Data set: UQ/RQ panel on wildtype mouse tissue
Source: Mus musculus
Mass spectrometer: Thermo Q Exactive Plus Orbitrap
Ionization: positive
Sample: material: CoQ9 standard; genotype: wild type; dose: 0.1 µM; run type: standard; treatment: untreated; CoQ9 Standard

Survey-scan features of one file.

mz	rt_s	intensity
877.7	578	1.3e4
925.7	579	4.3e4
882.7	579	4.1e4
620.4	579	3.8e4
943.7	579	3.1e4
841.7	579	2.9e4
857.7	579	2.8e4
947.7	579	2.5e4
630.8	579	2.4e4
773.6	579	2.2e4
809.6	579	2.1e4
953.7	579	2.1e4
671.5	579	2.1e4
942.7	579	2.0e4
632.6	579	1.8e4
965.7	579	1.8e4
675.5	579	1.6e4
655.5	579	1.6e4
835.6	579	1.6e4
757.6	579	1.6e4
771.6	579	1.5e4
969.7	579	1.5e4
698.8	579	1.5e4
662.7	579	1.4e4
769.6	579	1.4e4
888.8	579	1.4e4
714.7	579	1.3e4
957.7	579	1.3e4
755.6	579	1.3e4
853.7	579	1.2e4
971.7	579	1.2e4
689.5	579	1.1e4
618.6	579	1.1e4
611.6	579	1.1e4
817.6	579	1.1e4
682.8	579	1.1e4
643.5	579	1.0e4
745.5	579	1.0e4
684.4	579	9.8e3
968.7	579	9.6e3
729.4	579	8.9e3
666.8	579	8.8e3
826.6	579	8.7e3
824.6	579	8.2e3
874.8	579	8.9e3
696.6	579	2.0e4
659.5	579	1.6e4
750.5	579	1.5e4
862.7	579	8.2e3
970.7	579	9.1e3
620.4	579	3.6e4
672.5	579	1.7e4
877.7	579	9.8e3
719.5	579	8.5e3
641.4	579	1.5e4
631.6	579	1.2e4
822.6	579	9.2e3
975.8	579	9.1e3
628.5	580	2.1e4
698.8	580	1.0e4
888.8	580	1.2e4
956.7	580	8.5e3
697.6	580	1.2e4
638.6	580	1.8e4
620.4	580	3.4e4
610.6	580	2.6e4
657.5	580	1.3e4
617.5	580	1.2e4
757.6	580	1.1e4
662.7	580	9.6e3
613.6	580	2.8e4
873.7	580	1.0e4
850.7	580	8.9e3
682.8	580	8.9e3
703.5	580	1.6e4
656.5	580	1.1e4
687.5	580	8.9e3
789.9	580	8.8e3
773.6	581	1.6e4
771.6	581	1.3e4
765.5	581	9.6e3
874.8	581	9.6e3
638.6	581	1.5e4
668.6	581	2.8e4
628.5	581	1.7e4
600.6	581	1.5e4
641.4	581	1.3e4
877.7	581	1.2e4
771.6	581	1.1e4
697.6	581	1.1e4
620.4	581	3.5e4
625.4	581	2.1e4
658.5	581	1.8e4
661.5	581	8.8e3
860.7	581	8.6e3
752.5	582	2.1e4
766.5	582	2.0e4
608.4	582	1.2e4
612.6	582	3.5e4
614.7	582	2.8e4
